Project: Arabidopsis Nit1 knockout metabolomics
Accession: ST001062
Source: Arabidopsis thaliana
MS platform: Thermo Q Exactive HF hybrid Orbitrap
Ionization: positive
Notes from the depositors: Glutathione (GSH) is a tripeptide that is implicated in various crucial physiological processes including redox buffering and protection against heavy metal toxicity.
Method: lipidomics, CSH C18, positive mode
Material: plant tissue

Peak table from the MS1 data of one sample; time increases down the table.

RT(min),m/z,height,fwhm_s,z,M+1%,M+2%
1.89,600.441,3.2e5,2,-,-,-
1.91,288.922,3.6e5,40,-,-,-
1.93,141.001,3.3e6,7,1,1,-
1.94,285.222,5.2e5,6,-,-,-
1.95,770.461,1.6e6,3,1,42,12
1.95,691.404,4.7e5,9,1,38,-
1.95,792.443,4.1e5,3,1,48,-
1.95,377.285,3.6e5,5,1,34,-
1.95,658.409,8.1e5,6,1,41,11
1.96,393.279,1.3e6,4,1,32,-
1.97,820.475,1.8e6,3,1,50,13
1.97,629.261,5.4e5,3,1,52,21
1.98,507.272,1.0e6,3,1,32,7
1.99,352.321,3.3e5,4,1,28,-
2.00,141.001,3.2e6,8,-,-,-
2.01,303.232,4.4e5,3,-,-,-
2.01,808.474,3.8e5,3,1,52,-
2.01,786.493,2.3e6,3,1,42,12
2.04,756.446,3.1e6,3,1,45,13
2.04,377.267,5.2e5,3,1,28,-
2.04,715.404,3.8e5,3,1,41,-
2.05,778.428,4.8e5,3,1,48,-
2.05,678.472,9.6e5,3,1,39,9
2.06,624.411,1.1e6,3,1,21,-
2.06,619.435,5.1e5,3,1,41,-
2.06,700.456,3.3e5,4,1,34,-
2.07,530.348,9.1e5,3,1,35,-
2.07,507.272,7.8e5,3,1,31,-
2.07,502.317,4.5e5,3,1,29,-
2.07,726.469,4.3e5,4,1,31,-
2.08,485.290,4.2e5,4,1,33,-
2.11,255.232,5.6e5,2,-,-,-
2.11,300.290,4.1e5,3,-,-,-
2.12,623.408,2.6e6,4,-,-,-
2.12,214.102,1.1e6,61,1,8,-
2.12,634.409,5.4e5,4,1,37,-
2.12,524.372,4.5e5,3,1,35,-
2.12,646.485,3.6e5,3,1,39,-
2.13,309.327,3.6e5,3,1,20,-
2.15,377.267,2.7e6,3,1,20,-
2.16,684.422,1.3e6,3,1,35,8
2.16,706.404,6.4e5,3,1,37,-
2.16,372.311,5.8e5,3,1,21,-
2.18,600.418,3.6e6,4,-,-,-
2.18,565.405,2.0e6,3,1,37,10
2.18,181.122,9.1e5,4,-,-,-
2.19,131.163,5.0e5,5,-,-,-
2.20,507.272,4.9e5,4,1,31,-
2.20,522.328,4.0e5,3,1,30,-
2.21,485.290,4.4e5,3,1,27,-
2.23,720.482,3.5e5,4,1,30,-
2.25,581.400,1.1e6,3,1,46,-
2.25,633.416,5.9e5,6,1,44,6
2.26,650.440,1.8e6,6,1,34,8
2.27,419.295,3.2e5,4,1,30,-
2.27,482.406,4.5e5,3,1,30,-
2.28,600.418,3.7e6,5,-,-,-
2.28,646.484,9.5e5,3,1,48,12
2.28,801.477,9.4e5,4,1,46,22
2.28,438.379,7.0e5,3,1,24,-
2.28,260.238,5.5e5,3,1,27,-
2.28,639.379,5.3e5,3,1,28,18
2.28,376.306,4.6e5,3,1,22,-
2.28,664.398,4.2e5,7,1,54,-
2.28,359.280,3.8e5,2,-,-,-
2.29,599.410,1.5e6,4,-,-,-
2.29,283.206,3.4e5,3,2,40,-
2.29,163.112,3.3e5,3,-,-,-
2.30,256.264,2.7e6,3,1,17,-
2.30,394.353,7.2e5,3,1,24,-
2.30,427.303,7.1e5,3,1,31,-
2.30,788.508,4.8e5,3,1,48,-
2.31,387.280,7.4e5,3,1,29,-
2.31,350.327,5.0e5,3,1,20,-
2.32,814.524,1.8e6,4,1,48,12
2.32,410.263,8.0e5,2,1,33,-
2.32,676.456,7.7e5,5,1,39,-
2.32,507.272,4.0e5,3,1,37,-
2.32,678.435,3.5e5,3,1,37,-
2.33,420.332,7.1e5,3,1,22,-
2.33,324.363,5.1e5,3,1,32,-
2.35,702.472,2.2e6,8,1,39,10
2.35,608.393,3.3e5,5,1,34,-
2.36,226.952,3.2e5,24,-,-,-
2.36,646.484,9.5e5,3,1,50,12
2.37,312.363,1.6e6,3,1,22,-
2.38,563.266,8.0e5,5,1,47,12
2.38,633.416,4.9e5,5,1,49,-
2.39,424.264,1.5e6,3,1,33,6
2.39,639.379,4.4e5,4,1,48,21
2.39,681.367,3.9e5,3,1,44,26
2.39,181.122,3.4e6,3,1,12,-
2.39,799.461,9.0e5,3,1,55,-
2.39,283.206,7.0e5,3,2,40,-
2.39,360.347,4.3e5,3,-,-,-
2.39,271.206,4.3e5,5,-,-,-
2.39,618.424,4.1e5,9,-,-,-
2.39,150.353,3.4e5,3,-,-,-
2.40,794.459,8.3e5,3,1,45,-
2.40,923.617,3.5e5,2,2,138,-
2.41,772.477,3.2e6,3,1,42,12
2.42,200.123,4.7e5,2,-,-,-
2.42,802.480,4.7e5,3,-,-,-
2.42,678.471,3.8e5,2,1,42,-
2.42,743.435,3.4e5,4,-,-,-
2.42,141.001,3.1e6,28,1,7,-
2.43,214.070,3.7e5,6,-,-,-
2.44,433.311,1.0e6,2,1,32,-
2.44,801.479,6.2e5,2,-,-,-
2.45,660.424,1.7e6,5,1,40,-
2.45,589.245,1.7e6,3,1,38,10
2.45,617.421,9.8e5,17,-,-,-
2.45,353.267,3.3e5,3,1,31,-
2.46,284.331,1.6e6,4,1,23,-
2.46,313.274,4.2e5,3,1,29,-
2.46,682.406,3.5e5,6,1,38,-
2.47,430.390,4.0e5,3,1,34,-
2.48,301.141,2.3e6,9,-,-,-
2.49,680.487,2.4e6,3,1,36,8
2.49,403.300,1.1e6,3,1,33,-
2.49,437.306,4.7e5,2,1,41,-
2.49,282.280,4.2e5,3,-,-,-
2.49,419.295,4.1e5,3,1,37,-
2.50,376.319,3.2e5,6,-,-,-
2.51,354.337,1.0e6,3,1,28,-
2.51,1064.095,4.5e5,12,-,-,-
2.51,214.074,4.0e5,10,-,-,-
2.52,780.443,9.3e5,3,1,42,12
2.52,802.425,4.0e5,3,1,49,-
2.52,399.395,3.8e5,3,1,31,-
2.53,181.122,1.7e6,3,1,11,-
2.53,565.405,3.2e6,3,1,38,11
2.53,848.506,1.6e6,3,1,46,15
2.53,624.411,9.3e5,8,-,-,-
2.53,646.485,7.0e5,4,1,43,11
2.53,1064.346,3.4e5,8,-,-,-
2.54,817.472,1.1e6,3,1,49,19
2.54,743.435,6.1e5,3,1,52,14
2.54,664.398,3.9e5,3,1,55,-
2.54,812.515,3.5e5,3,1,42,-
2.55,400.379,7.8e5,3,1,33,-
2.55,676.456,6.3e5,4,1,39,-
2.55,302.145,4.0e5,9,-,-,-
2.55,234.222,3.6e5,3,-,-,-
2.56,623.408,2.2e6,10,-,-,-
2.56,270.280,3.4e5,3,-,-,-
2.56,415.237,7.7e5,6,1,21,-
2.56,483.225,6.6e5,5,1,25,-
2.56,421.254,6.5e5,5,1,28,-
2.57,141.001,3.2e6,2,-,-,-
2.58,735.486,5.8e5,3,1,45,36
2.59,313.274,3.9e6,3,1,21,-
2.59,683.544,2.7e6,3,1,39,8
2.59,745.515,1.1e6,3,1,37,10
2.59,591.261,1.1e6,2,1,33,-
2.59,140.068,7.9e5,2,-,-,-
2.59,369.241,7.1e5,3,1,28,38
2.59,239.237,6.5e5,3,-,-,-
2.59,802.523,3.6e5,3,1,60,-
2.59,337.293,3.6e5,3,-,-,-
2.59,515.397,3.4e5,2,2,58,-
2.60,593.277,3.9e6,2,1,38,7
2.60,660.422,2.8e6,3,1,35,7
2.60,682.404,8.1e5,3,1,39,-
2.60,706.503,5.1e5,3,1,54,-
2.60,615.259,4.5e5,2,-,-,-
2.61,163.133,1.5e6,39,-,-,-
2.62,679.419,2.8e6,2,1,46,11
2.62,674.464,1.9e6,2,1,49,12
2.62,799.461,1.1e6,4,1,39,-
2.62,695.393,3.9e5,2,1,35,-
2.62,702.498,3.2e5,2,1,41,-
2.63,285.222,1.3e6,4,1,23,-
2.63,806.459,2.5e6,3,1,45,12
2.63,828.441,9.6e5,4,1,41,14
2.65,646.485,3.8e5,4,1,48,-
2.66,566.408,6.0e5,3,1,26,-
2.67,783.466,2.9e6,2,-,-,-
2.67,778.511,7.3e5,2,1,53,-
2.67,639.405,6.1e5,13,1,47,-
2.67,1063.844,3.8e5,3,-,-,-
2.67,220.935,3.8e5,14,-,-,-
2.70,417.337,8.1e5,3,1,34,-
2.70,480.405,6.3e5,3,1,34,-
2.70,457.329,2.9e6,3,1,27,5
2.70,435.347,7.5e5,3,1,30,-
2.70,282.222,6.8e5,3,-,-,-
2.71,419.277,5.0e5,3,1,25,-
2.71,469.329,3.3e5,3,1,37,-
2.73,415.300,5.6e5,3,1,39,-
2.73,163.133,1.5e6,17,-,-,-
2.73,790.524,8.9e5,3,1,48,11
2.74,408.369,3.2e5,3,1,26,-
2.75,654.435,7.9e5,3,1,44,10
2.75,664.456,6.9e5,3,1,32,-
2.75,676.417,3.2e5,3,1,39,-
2.76,565.405,1.3e6,5,1,46,12
2.76,308.295,4.2e5,2,1,17,-
2.76,364.343,3.8e5,2,-,-,-
2.77,623.408,3.6e6,5,1,45,10
2.77,646.484,1.6e6,4,1,41,9
2.77,379.282,9.9e5,3,1,21,-
2.77,181.122,8.7e5,5,1,14,-
2.77,593.277,4.3e5,2,1,43,-
2.78,678.472,1.3e6,5,1,40,12
2.78,520.369,4.0e5,3,1,44,-
2.79,165.128,4.3e5,3,1,7,-
2.79,615.442,3.5e5,6,1,49,-
2.82,599.410,2.3e6,3,-,-,-
2.82,430.364,3.2e5,3,1,27,-
2.83,228.196,3.5e6,3,1,14,-
2.83,431.385,3.3e6,3,1,27,5
2.83,226.180,3.0e6,2,1,12,-
2.83,408.309,2.2e6,3,1,24,-
2.83,770.459,1.4e6,3,1,43,10
2.83,270.243,1.3e6,3,1,20,-
2.83,792.441,6.5e5,3,1,37,-
2.83,208.170,4.3e5,2,-,-,-
2.83,214.099,7.4e5,17,-,-,-
2.83,244.191,4.7e5,3,-,-,-
2.83,419.295,3.3e5,3,1,34,-
2.84,301.141,3.7e6,25,-,-,-
2.84,802.523,3.3e5,3,1,42,-
2.87,567.421,6.6e5,3,1,38,-
2.87,565.405,5.4e5,3,-,-,-
2.87,702.472,3.3e5,3,1,38,-
2.87,441.253,3.3e5,3,-,-,-
2.87,776.508,2.0e6,3,1,48,23
2.87,799.461,6.0e5,6,1,58,-
2.87,554.177,5.9e5,3,1,50,34
2.87,357.300,5.2e5,3,1,26,-
2.88,658.407,1.1e6,5,1,42,10
2.88,783.466,9.7e5,3,1,57,-
2.88,374.327,7.5e5,3,1,25,-
2.89,680.389,5.3e5,4,1,38,-
2.89,1060.597,3.4e5,11,-,-,-
2.89,367.282,3.2e5,3,-,-,-
2.90,583.437,9.4e5,4,1,36,5
2.90,745.489,5.7e5,4,1,55,8
2.90,781.530,3.7e5,4,1,31,-
2.91,324.217,3.6e6,32,1,21,-
2.91,623.408,2.7e6,3,1,40,9
2.91,796.521,1.1e6,4,1,51,13
2.91,646.485,5.3e5,2,1,36,-
2.91,1071.640,2.4e6,2,1,69,28
2.91,1066.684,1.4e6,2,1,71,20
2.91,146.064,3.6e5,10,-,-,-
2.92,801.478,2.0e6,4,1,54,14
2.92,501.356,3.6e5,2,-,-,-
2.93,760.477,1.4e6,2,1,44,16
2.93,131.163,6.5e5,4,-,-,-
2.93,824.506,4.7e5,2,1,40,-
2.93,774.493,4.5e5,3,1,55,-
2.94,757.467,6.3e5,3,1,48,-
2.94,214.074,5.4e5,3,-,-,-
2.95,471.345,1.6e6,2,1,33,-
2.95,734.462,1.3e6,2,1,40,-
2.95,431.353,6.6e5,2,-,-,-
2.95,449.363,5.9e5,2,-,-,-
2.95,326.306,4.1e5,2,-,-,-
2.95,494.421,3.5e5,2,-,-,-
2.96,850.522,3.0e6,2,1,49,14
2.96,794.535,1.5e6,4,1,52,-
2.96,283.263,1.3e6,2,-,-,-
2.96,518.369,5.6e5,2,-,-,-
2.96,585.422,4.3e5,3,1,16,-
2.96,207.131,3.8e5,2,-,-,-
2.97,600.417,2.1e6,3,-,-,-
2.97,778.511,1.7e6,3,1,54,-
2.97,181.122,6.5e5,3,-,-,-
2.97,976.569,6.2e5,6,1,30,-
2.97,473.432,5.5e5,2,-,-,-
2.97,150.354,5.4e5,2,-,-,-
2.97,430.364,5.2e5,1,1,26,-
2.97,146.064,4.6e5,8,-,-,-
2.97,599.433,4.4e5,2,-,-,-
2.97,227.212,3.9e5,2,-,-,-
2.97,150.357,3.5e5,2,-,-,-
2.97,719.346,3.4e5,2,-,-,-
2.97,581.421,3.4e5,3,-,-,-
2.97,328.322,3.2e5,3,-,-,-
2.98,431.385,3.4e6,2,1,26,5
2.98,244.191,3.1e6,2,1,13,-
2.98,408.309,2.2e6,2,1,22,5
2.98,226.180,2.1e6,3,1,12,-
2.98,270.243,1.5e6,2,1,16,-
2.98,393.279,6.3e5,2,1,29,-
2.98,658.445,5.0e5,3,1,35,-
2.98,193.159,4.3e5,2,-,-,-
2.98,208.170,3.8e5,2,-,-,-
2.98,211.170,3.5e5,2,-,-,-
2.98,209.154,3.3e5,2,-,-,-
2.98,827.493,4.5e5,4,-,-,-
2.99,310.311,4.8e5,3,-,-,-
2.99,455.335,3.5e5,2,-,-,-
3.00,345.300,4.0e6,2,1,21,-
3.00,362.327,3.1e6,2,1,22,-
3.00,1154.004,2.2e6,3,3,235,-
3.00,575.266,1.5e6,2,1,37,-
3.00,711.576,1.1e6,2,1,54,-
3.00,810.529,9.1e5,7,1,47,-
3.00,435.270,7.6e5,3,1,22,-
3.00,429.253,4.9e5,3,1,20,-
3.00,1161.331,4.9e5,2,3,161,-
3.00,986.606,4.3e5,3,1,46,-
3.00,970.610,3.5e5,4,-,-,-
3.00,662.441,3.5e5,5,-,-,-
3.00,801.478,1.5e6,6,1,49,-
3.00,327.290,1.0e6,2,1,21,-
3.00,597.248,8.4e5,2,-,-,-
3.00,991.561,5.1e5,5,1,66,24
3.00,797.525,4.4e5,2,1,30,-
3.01,792.519,1.0e6,3,1,54,-
3.01,160.023,4.4e5,9,-,-,-
3.01,284.295,3.4e5,3,-,-,-
3.02,555.315,1.6e6,6,1,31,8
3.02,163.133,1.5e6,10,-,-,-
3.02,214.106,5.1e5,24,-,-,-
3.03,550.359,2.2e6,6,1,31,6
3.03,778.511,1.4e6,2,1,46,-
3.03,845.503,1.3e6,2,1,50,14
3.03,196.619,7.0e5,2,-,-,-
3.03,840.547,5.2e5,2,-,-,-
3.03,678.471,4.8e5,3,1,52,-
3.03,824.443,4.5e5,2,-,-,-
3.03,581.421,4.4e5,2,1,31,-
3.03,196.625,4.2e5,2,-,-,-
3.03,815.492,3.9e5,2,1,41,-
3.04,973.551,1.9e6,2,1,52,-
3.04,830.457,1.9e6,2,1,46,13
3.04,975.565,1.0e6,6,-,-,-
3.04,848.479,4.5e5,8,-,-,-
3.04,968.595,3.7e5,3,1,69,-
3.04,771.465,3.2e5,3,1,46,-
3.04,715.404,3.2e5,2,-,-,-
3.04,827.492,7.0e5,4,1,51,-
3.04,242.121,5.1e5,169,-,-,-
3.05,748.477,5.9e5,2,1,54,-
3.05,820.550,4.9e5,3,-,-,-
3.06,623.408,3.1e6,4,-,-,-
3.06,639.381,4.4e5,3,1,34,-
3.06,427.781,4.4e5,3,2,58,-
3.06,848.078,4.4e5,3,-,-,-
3.06,854.555,4.4e5,4,1,47,-
3.06,188.055,4.2e5,34,-,-,-
3.06,371.241,3.6e5,13,-,-,-
3.06,664.433,3.4e5,2,-,-,-
3.06,510.437,3.3e5,2,-,-,-
3.06,209.081,3.2e5,3,-,-,-
3.06,645.465,3.2e5,2,-,-,-
3.06,848.679,3.2e5,3,-,-,-
3.07,918.662,2.3e6,2,2,140,-
3.07,181.122,1.6e6,3,1,12,-
3.07,150.354,1.2e6,3,-,-,-
3.07,150.357,8.9e5,3,-,-,-
3.07,796.555,6.2e5,2,1,48,-
3.07,848.278,5.7e5,8,-,-,-
3.07,150.604,5.4e5,3,-,-,-
3.07,509.363,3.7e5,3,-,-,-
3.07,150.608,3.6e5,3,-,-,-
3.07,600.417,3.7e6,4,-,-,-
3.07,567.421,1.2e6,3,1,60,7
3.07,1059.595,1.1e6,5,-,-,-
3.07,491.352,1.1e6,3,1,38,-
3.07,467.279,4.1e5,2,-,-,-
3.07,625.415,3.7e5,3,-,-,-
3.08,1060.097,3.0e6,9,1,22,-
3.08,1059.846,2.4e6,9,2,113,-
3.08,1060.598,1.9e6,9,1,8,-
3.08,1076.901,1.2e6,2,3,218,-
3.08,1084.563,3.7e5,2,-,-,-
3.08,395.277,3.3e5,2,-,-,-
3.08,1082.571,3.3e5,2,3,126,-
3.09,780.527,2.4e6,2,1,45,14
3.09,217.089,9.2e5,33,-,-,-
3.09,352.394,7.6e5,2,-,-,-
3.09,233.112,4.9e5,17,-,-,-
3.09,426.773,4.2e5,3,-,-,-
3.09,422.384,3.7e5,2,-,-,-
3.10,415.342,5.4e5,2,-,-,-
3.10,629.274,4.0e5,2,-,-,-
3.10,599.410,3.2e6,4,-,-,-
3.10,379.264,2.6e6,2,1,27,-
3.10,450.379,1.7e6,3,1,21,-
3.10,363.269,1.1e6,2,1,26,-
3.10,478.411,4.7e5,2,-,-,-
3.10,361.253,3.8e5,2,-,-,-
3.10,581.400,3.7e5,2,1,61,-
3.10,433.353,3.6e5,2,-,-,-
3.10,221.154,3.5e5,5,-,-,-
3.11,301.141,3.5e6,4,1,19,-
3.11,790.560,3.4e5,2,1,37,-
3.12,214.080,1.3e6,14,-,-,-
3.12,214.078,1.2e6,11,-,-,-
3.12,187.062,6.9e5,161,-,-,-
3.12,214.147,3.4e5,5,-,-,-
3.13,440.789,5.5e5,3,2,48,-
3.13,214.071,3.4e5,5,-,-,-
3.13,456.421,3.3e5,3,-,-,-
3.13,337.253,6.3e5,2,-,-,-
